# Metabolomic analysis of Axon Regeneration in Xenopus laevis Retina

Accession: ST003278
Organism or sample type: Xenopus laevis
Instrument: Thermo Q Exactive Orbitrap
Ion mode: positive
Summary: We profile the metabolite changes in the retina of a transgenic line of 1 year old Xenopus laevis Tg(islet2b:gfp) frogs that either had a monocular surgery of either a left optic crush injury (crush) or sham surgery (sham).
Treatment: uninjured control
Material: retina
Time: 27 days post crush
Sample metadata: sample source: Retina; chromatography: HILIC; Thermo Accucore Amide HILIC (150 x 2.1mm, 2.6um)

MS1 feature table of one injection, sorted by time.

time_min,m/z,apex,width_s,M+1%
3.06,87.092,3.8e5,4,-
3.06,286.309,3.6e5,5,17
3.06,334.337,3.4e5,4,-
3.06,178.072,3.1e5,4,-
3.06,205.079,3.1e5,5,18
3.06,217.104,2.9e5,4,-
3.06,87.100,2.8e5,4,-
3.06,452.266,2.8e5,4,7
3.06,337.145,2.7e5,5,-
3.06,312.289,2.5e5,4,18
3.06,258.278,2.5e5,5,-
3.06,342.336,2.2e5,4,-
3.06,270.278,2.2e5,5,-
3.06,118.086,2.2e5,4,-
3.06,284.339,2.0e5,5,-
3.06,273.166,1.9e5,4,26
3.06,261.130,1.9e5,4,-
3.06,349.182,1.8e5,4,-
3.06,388.392,1.7e5,5,-
3.06,127.123,1.7e5,4,-
3.06,272.294,1.6e5,4,-
3.06,285.327,1.6e5,4,-
3.06,393.208,1.6e5,4,-
3.06,81.045,1.6e5,9,-
3.06,330.314,1.5e5,4,-
3.06,279.083,1.5e5,4,-
3.06,296.294,1.5e5,4,-
3.06,91.054,1.4e5,4,-
3.06,121.016,1.4e5,4,-
3.06,69.045,1.3e5,5,-
3.06,331.208,1.3e5,4,-
3.12,806.567,5.5e5,5,-
3.12,835.601,1.6e5,5,-
3.15,228.232,5.9e5,4,15
3.15,313.320,4.3e5,4,-
3.15,130.159,3.9e5,4,7
3.15,182.190,3.1e5,10,9
3.15,301.328,2.7e5,4,-
3.15,284.339,2.6e5,4,-
3.15,256.263,2.4e5,4,-
3.15,337.145,2.3e5,4,24
3.15,195.149,2.2e5,4,-
3.15,230.247,2.2e5,4,-
3.15,217.104,2.1e5,4,-
3.15,210.134,1.9e5,4,-
3.15,305.156,1.8e5,4,-
3.15,758.567,1.7e5,4,-
3.15,261.130,1.7e5,4,-
3.15,273.166,1.7e5,4,-
3.15,285.327,1.7e5,3,-
3.15,124.087,1.6e5,5,-
3.15,369.383,1.5e5,12,-
3.15,635.365,1.4e5,12,36
3.15,387.086,1.4e5,4,-
3.15,353.185,1.4e5,4,-
3.15,780.551,1.3e5,5,76
3.15,240.180,1.3e5,4,-
3.24,734.568,1.3e5,3,-
3.27,834.598,1.5e6,13,53
3.27,348.209,1.5e6,7,22
3.27,113.107,9.6e5,7,-
3.27,272.185,7.9e5,7,15
3.27,832.582,7.8e5,5,41
3.27,79.990,7.7e5,4,-
3.27,878.566,6.7e5,7,55
3.27,804.551,6.5e5,12,48
3.27,146.117,6.3e5,6,-
3.27,282.315,6.3e5,6,18
3.27,167.154,6.1e5,7,13
3.27,88.112,5.9e5,4,-
3.27,314.304,4.6e5,7,19
3.27,780.551,4.4e5,12,-
3.27,271.273,3.6e5,7,-
3.27,87.092,3.6e5,4,-
3.27,880.583,3.6e5,7,60
3.27,81.045,3.5e5,7,-
3.27,87.100,3.0e5,4,-
3.27,312.289,2.8e5,6,-
3.27,270.278,2.3e5,7,18
3.27,285.327,2.2e5,5,-
3.27,599.388,2.1e5,7,37
3.27,118.086,1.9e5,7,-
3.27,360.237,1.9e5,7,-
3.27,388.392,1.7e5,4,-
3.27,854.567,1.7e5,6,40
3.27,144.982,1.5e5,4,-
3.27,414.335,1.5e5,4,36
3.27,908.614,1.4e5,7,47
3.27,346.221,1.4e5,6,20
3.27,792.588,1.3e5,4,29
3.27,342.335,1.3e5,7,-
3.27,296.294,1.3e5,7,-
3.27,856.582,1.3e5,5,38
3.27,818.603,1.3e5,4,46
3.40,732.551,1.5e6,15,47
3.40,102.091,7.6e5,4,6
3.40,95.061,6.3e5,4,-
3.40,758.567,4.7e5,16,44
3.40,146.117,3.3e5,4,-
3.40,167.154,3.0e5,4,11
3.40,81.045,3.0e5,7,-
3.40,88.112,2.7e5,4,-
3.40,102.055,2.2e5,4,-
3.40,782.568,1.9e5,15,59
3.40,730.536,1.7e5,16,37
3.40,781.555,1.7e5,15,-
3.40,786.599,1.6e5,9,39
3.40,284.323,1.6e5,8,-
3.40,809.587,1.5e5,20,53
3.52,329.315,3.9e5,4,-
3.53,248.221,1.3e6,4,14
3.53,146.117,3.8e5,4,-
3.53,734.568,3.5e5,13,51
3.53,167.154,2.8e5,4,-
3.53,282.314,2.7e5,4,23
3.53,205.079,2.5e5,5,10
3.53,746.603,2.3e5,14,46
3.53,178.133,2.1e5,5,9
3.53,378.197,1.6e5,5,23
3.53,202.179,1.6e5,6,-
3.53,217.104,1.5e5,4,-
3.53,706.536,1.4e5,15,35
3.53,808.581,1.4e5,5,-
3.64,86.097,6.4e5,6,-
3.67,301.284,9.3e5,3,-
3.67,126.127,4.2e5,7,10
3.67,137.045,2.9e5,6,-
3.67,195.149,1.9e5,7,12
3.67,139.123,1.8e5,7,-
3.67,219.148,1.7e5,6,14
3.67,102.055,1.4e5,6,-
3.67,167.154,1.3e5,5,-
3.69,146.117,2.2e5,5,-
3.80,152.056,3.3e5,5,-
3.85,158.153,1.9e5,6,-
3.90,81.045,6.0e5,13,-
3.90,97.040,1.4e5,13,-
3.90,82.053,1.3e5,13,-
3.92,118.123,1.8e5,6,-
3.99,86.097,1.5e6,3,9
3.99,102.091,1.4e6,4,11
3.99,542.322,1.3e6,16,31
3.99,304.299,1.2e6,5,24
3.99,256.299,1.1e6,5,18
3.99,298.309,9.9e5,4,23
3.99,544.338,9.2e5,16,28
3.99,520.338,7.0e5,9,25
3.99,300.325,5.8e5,4,20
3.99,248.221,5.6e5,5,13
3.99,146.117,5.1e5,5,-
3.99,101.115,5.1e5,3,-
3.99,360.361,4.8e5,5,24
3.99,126.127,4.7e5,5,-
3.99,82.053,4.3e5,3,-
3.99,324.150,4.2e5,18,29
3.99,251.160,4.1e5,8,13
3.99,570.353,3.9e5,5,32
3.99,414.335,3.6e5,5,29
3.99,143.117,3.6e5,9,-
3.99,166.072,3.5e5,20,-
3.99,155.117,3.1e5,8,-
3.99,318.291,3.1e5,5,-
3.99,316.211,2.9e5,20,-
3.99,193.083,2.8e5,5,-
3.99,524.369,2.6e5,9,24
3.99,337.239,2.5e5,5,-
3.99,342.335,2.4e5,4,-
3.99,546.353,2.3e5,17,26
3.99,703.572,2.3e5,17,35
3.99,271.273,2.3e5,5,-
3.99,388.252,2.3e5,5,-
3.99,285.289,2.3e5,5,-
3.99,144.138,2.3e5,20,-
3.99,282.314,2.2e5,4,-
3.99,378.197,2.2e5,5,32
3.99,348.209,2.2e5,5,25
3.99,344.226,2.2e5,5,-
3.99,314.304,2.0e5,4,-
3.99,313.320,1.9e5,5,-
3.99,403.130,1.9e5,5,-
3.99,182.103,1.9e5,16,-
3.99,219.148,1.9e5,5,-
3.99,195.148,1.8e5,6,-
3.99,184.073,1.7e5,9,-
3.99,346.309,1.7e5,4,-
3.99,167.154,1.7e5,5,-
3.99,263.088,1.7e5,4,-
3.99,343.294,1.6e5,9,31
3.99,315.263,1.6e5,20,-
3.99,153.138,1.6e5,5,-
3.99,620.435,1.5e5,9,35
3.99,233.200,1.5e5,4,-
3.99,299.305,1.5e5,17,-
3.99,664.460,1.5e5,4,-
3.99,468.307,1.5e5,16,-
3.99,228.268,1.4e5,5,-
4.01,197.114,1.0e6,8,7
4.02,97.076,1.3e6,21,-
4.02,103.131,1.1e6,18,3
4.02,101.116,1.0e6,6,-
